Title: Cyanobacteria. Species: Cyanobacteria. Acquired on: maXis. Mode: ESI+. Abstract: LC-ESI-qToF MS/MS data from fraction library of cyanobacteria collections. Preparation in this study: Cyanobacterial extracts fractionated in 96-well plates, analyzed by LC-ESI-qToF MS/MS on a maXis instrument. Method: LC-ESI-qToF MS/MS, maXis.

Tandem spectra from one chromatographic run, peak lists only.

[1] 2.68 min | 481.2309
172.053(63%)
194.051(63%)
204.934(74%)
322.990(73%)
327.189(63%)
392.349(94%)
398.904(68%)
442.323(60%)
445.262(63%)
476.977(100%)
479.276(65%)

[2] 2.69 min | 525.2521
214.916(60%)
228.824(56%)
334.854(65%)
337.858(92%)
343.718(65%)
345.399(63%)
351.152(56%)
398.968(65%)
404.449(66%)
409.870(73%)
413.375(63%)
462.887(81%)
468.668(56%)
488.121(100%)
506.853(69%)
523.220(61%)

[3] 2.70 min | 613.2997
147.068(66%)
217.920(78%)
310.905(69%)
487.404(61%)
522.724(100%)
534.364(64%)
563.000(83%)
611.332(100%)

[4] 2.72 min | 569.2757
150.955(77%)
338.920(77%)
373.067(55%)
383.849(60%)
413.800(70%)
418.864(60%)
431.776(75%)
454.851(68%)
461.065(58%)
467.179(100%)
469.910(85%)
492.767(58%)
500.880(71%)
509.110(55%)
509.186(55%)
511.866(59%)
527.469(64%)
549.916(58%)
552.538(74%)
552.758(55%)
567.257(66%)
567.304(55%)

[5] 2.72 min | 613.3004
135.007(47%)
221.125(41%)
253.020(36%)
271.075(36%)
280.124(36%)
288.994(56%)
304.756(37%)
317.868(44%)
395.941(35%)
416.838(38%)
423.144(36%)
453.964(52%)
455.875(37%)
458.845(49%)
497.883(53%)
507.822(38%)
536.849(36%)
541.992(51%)
548.820(39%)
551.570(37%)
611.362(100%)

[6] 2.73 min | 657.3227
131.926(78%)
257.155(82%)
267.955(89%)
368.908(69%)
392.247(64%)
394.841(100%)
406.842(75%)
474.885(82%)
514.869(73%)
526.732(73%)
534.232(64%)
539.969(71%)
557.151(67%)
594.051(64%)
612.617(85%)
654.383(69%)
655.328(64%)
655.381(75%)
655.432(80%)
655.524(71%)

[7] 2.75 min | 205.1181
59.946(12%)
108.080(11%)
154.935(10%)
156.064(16%)
161.046(10%)
162.973(37%)
164.982(16%)
166.027(14%)
166.089(11%)
166.956(12%)
167.976(10%)
178.121(100%)
180.985(23%)
196.127(13%)

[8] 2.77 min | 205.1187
74.051(7%)
97.901(8%)
104.868(7%)
105.951(7%)
123.009(6%)
152.947(6%)
152.986(6%)
162.973(22%)
166.088(6%)
166.995(7%)
178.121(100%)
179.126(8%)
180.984(9%)
182.054(8%)
185.036(6%)

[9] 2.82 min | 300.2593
140.144(100%)
141.145(16%)
162.974(18%)
171.122(12%)
173.096(11%)
179.176(12%)
179.964(11%)
180.987(16%)
209.159(13%)
220.936(40%)
222.014(12%)
229.788(12%)
235.159(13%)
235.181(17%)
249.065(12%)
257.244(12%)
257.974(11%)
263.733(26%)
264.241(23%)
264.734(18%)
275.201(27%)
291.781(12%)

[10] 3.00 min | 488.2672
159.112(22%)
211.053(25%)
228.171(20%)
229.191(22%)
319.242(20%)
356.697(25%)
377.767(24%)
392.258(20%)
396.253(36%)
412.293(30%)
413.268(100%)
414.265(27%)
416.395(22%)
425.989(20%)
452.184(20%)
456.677(22%)
462.257(21%)
470.288(55%)
471.285(39%)
481.246(21%)
485.253(20%)
485.782(51%)

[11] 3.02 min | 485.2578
137.080(28%)
158.089(24%)
184.936(22%)
209.129(21%)
212.133(26%)
251.158(27%)
282.915(21%)
306.206(21%)
337.254(24%)
340.986(25%)
358.858(23%)
363.195(21%)
386.732(23%)
393.090(21%)
412.288(25%)
413.267(100%)
421.957(21%)
430.295(50%)
435.269(21%)
466.310(28%)
468.246(38%)
470.288(51%)

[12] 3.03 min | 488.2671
191.128(30%)
194.991(30%)
206.126(34%)
215.804(33%)
303.125(34%)
337.248(40%)
381.163(43%)
413.031(36%)
413.268(48%)
414.266(36%)
415.287(40%)
418.049(38%)
430.286(37%)
432.318(32%)
444.007(36%)
452.273(33%)
456.248(30%)
459.139(31%)
470.287(100%)
471.023(34%)
485.249(38%)
485.804(66%)

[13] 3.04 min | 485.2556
205.127(32%)
237.150(33%)
241.176(37%)
264.023(38%)
266.948(37%)
277.101(34%)
303.125(34%)
315.130(31%)
325.018(40%)
341.140(37%)
341.243(48%)
400.858(42%)
401.715(46%)
409.870(38%)
410.853(32%)
413.265(62%)
436.915(32%)
446.985(35%)
455.033(35%)
455.262(35%)
466.324(53%)
470.280(100%)

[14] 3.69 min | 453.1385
280.877(74%)
290.003(73%)
300.787(71%)
347.871(74%)
353.277(94%)
364.885(84%)
371.051(96%)
374.975(98%)
375.122(90%)
375.889(73%)
378.378(100%)
409.201(69%)
410.253(73%)
437.023(82%)
442.712(63%)
450.240(90%)

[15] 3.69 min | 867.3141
353.405(2%)
430.908(2%)
437.198(7%)
445.792(2%)
453.168(100%)
453.557(2%)
454.173(42%)
454.817(2%)
455.119(3%)
455.170(17%)
456.163(5%)
522.260(2%)
765.758(2%)

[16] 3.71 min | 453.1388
152.952(94%)
186.896(98%)
229.812(73%)
240.994(75%)
246.881(75%)
249.930(85%)
250.188(81%)
263.125(71%)
291.041(98%)
292.942(69%)
297.280(90%)
317.846(98%)
373.213(90%)
396.678(87%)
402.227(81%)
404.481(73%)
424.381(75%)
425.193(100%)
432.687(77%)
450.118(75%)

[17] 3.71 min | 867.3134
437.205(3%)
453.169(100%)
453.229(3%)
454.172(24%)
455.171(11%)
456.170(5%)
457.165(2%)

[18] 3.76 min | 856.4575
200.784(6%)
319.943(5%)
332.883(4%)
332.916(4%)
357.141(4%)
362.926(4%)
364.213(5%)
392.897(4%)
437.193(100%)
438.198(87%)
439.200(30%)
440.250(4%)
461.920(4%)
504.928(6%)
542.335(4%)
560.957(4%)
603.752(4%)
672.782(5%)
679.904(5%)
708.926(4%)
716.189(4%)
718.977(5%)

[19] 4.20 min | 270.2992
100.069(30%)
126.078(38%)
153.884(32%)
156.179(29%)
158.193(100%)
162.969(41%)
176.898(32%)
178.905(29%)
185.836(34%)
191.126(38%)
195.136(28%)
200.922(27%)
205.082(34%)
205.153(28%)
230.954(27%)
241.077(28%)
251.193(28%)
268.124(28%)

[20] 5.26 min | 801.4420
228.953(81%)
408.199(100%)
425.156(71%)
467.897(67%)
486.912(75%)
544.789(83%)
550.737(83%)
612.222(71%)
664.732(98%)
713.394(75%)
719.825(100%)
722.545(67%)
736.192(100%)
749.525(73%)
788.800(71%)
797.542(50%)

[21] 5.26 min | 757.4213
133.980(65%)
205.019(68%)
206.015(74%)
226.947(74%)
234.189(81%)
366.895(84%)
376.851(100%)
435.934(77%)
447.082(67%)
521.824(79%)
534.880(75%)
581.932(77%)
612.704(63%)
639.193(67%)
641.822(84%)
667.259(72%)
668.422(75%)
671.203(75%)
673.691(70%)
688.708(67%)
703.589(67%)
711.068(65%)

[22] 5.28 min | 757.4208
135.006(85%)
320.958(59%)
341.202(64%)
362.111(81%)
400.193(61%)
409.024(63%)
467.888(88%)
548.829(63%)
570.852(66%)
580.756(73%)
589.784(97%)
599.861(71%)
615.802(85%)
619.760(59%)
638.227(76%)
688.243(73%)
699.793(63%)
736.986(76%)
740.757(75%)
743.761(68%)
753.509(100%)
753.563(71%)

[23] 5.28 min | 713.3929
121.078(85%)
192.040(92%)
288.912(73%)
350.872(77%)
375.199(90%)
375.944(75%)
398.984(92%)
404.797(87%)
406.934(79%)
407.184(81%)
419.352(79%)
458.836(90%)
533.077(81%)
547.785(69%)
597.611(100%)
616.909(81%)
618.225(75%)
633.024(90%)
640.839(79%)
696.685(77%)
709.542(77%)

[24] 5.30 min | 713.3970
287.149(76%)
359.254(57%)
362.869(57%)
371.166(64%)
420.797(57%)
422.280(54%)
484.815(66%)
534.825(54%)
557.789(57%)
574.729(64%)
574.777(76%)
575.832(57%)
592.315(100%)
604.804(56%)
604.990(57%)
615.852(61%)
635.766(63%)
635.857(60%)
639.354(66%)
641.712(66%)
643.114(59%)
697.568(63%)

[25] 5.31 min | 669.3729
226.954(100%)
278.215(81%)
326.847(56%)
362.922(48%)
381.256(51%)
391.195(52%)
412.853(52%)
432.852(48%)
462.814(63%)
486.789(56%)
502.806(55%)
531.121(52%)
585.905(52%)
589.746(49%)
602.782(55%)
614.731(52%)
624.794(47%)
665.472(76%)

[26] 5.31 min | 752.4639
133.084(100%)
136.977(94%)
226.950(63%)
233.195(84%)
250.953(90%)
315.166(73%)
326.915(80%)
350.947(98%)
414.861(84%)
512.154(73%)
524.747(82%)
586.738(88%)
631.228(84%)
639.858(88%)
665.934(71%)
689.356(71%)
726.784(57%)
735.458(84%)

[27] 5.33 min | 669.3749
233.182(76%)
270.973(64%)
303.153(100%)
350.872(65%)
375.203(65%)
398.904(74%)
425.111(97%)
434.925(64%)
435.219(74%)
448.801(59%)
519.195(86%)
521.578(61%)
549.916(62%)
556.295(88%)
612.340(74%)
640.623(83%)
648.774(68%)
661.018(61%)
665.479(61%)
665.973(70%)
667.260(62%)
667.861(91%)

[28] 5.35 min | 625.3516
128.037(71%)
158.962(69%)
199.095(68%)
227.009(90%)
227.198(76%)
235.125(85%)
303.142(81%)
313.172(66%)
350.187(66%)
354.727(98%)
375.195(73%)
397.375(68%)
402.737(68%)
424.918(71%)
486.842(94%)
490.128(71%)
503.782(66%)
530.791(82%)
547.235(73%)
567.049(100%)
573.141(74%)
621.434(95%)

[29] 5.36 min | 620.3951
126.067(47%)
149.095(47%)
177.120(46%)
186.088(53%)
231.175(48%)
233.191(47%)
252.143(43%)
254.148(44%)
261.092(47%)
277.218(100%)
278.218(53%)
309.188(49%)
321.240(47%)
390.168(45%)
391.884(52%)
432.930(56%)
466.886(43%)
503.694(46%)
545.063(54%)
575.789(61%)
597.066(43%)
603.407(53%)

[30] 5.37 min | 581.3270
107.970(61%)
171.062(82%)
228.132(64%)
244.133(72%)
269.948(70%)
296.934(64%)
365.311(64%)
412.885(67%)
439.936(87%)
442.909(64%)
449.986(61%)
450.134(100%)
469.254(59%)
474.130(66%)
486.245(64%)
501.116(80%)
510.749(64%)
511.109(59%)
533.408(77%)
548.465(75%)
566.040(72%)
579.347(70%)
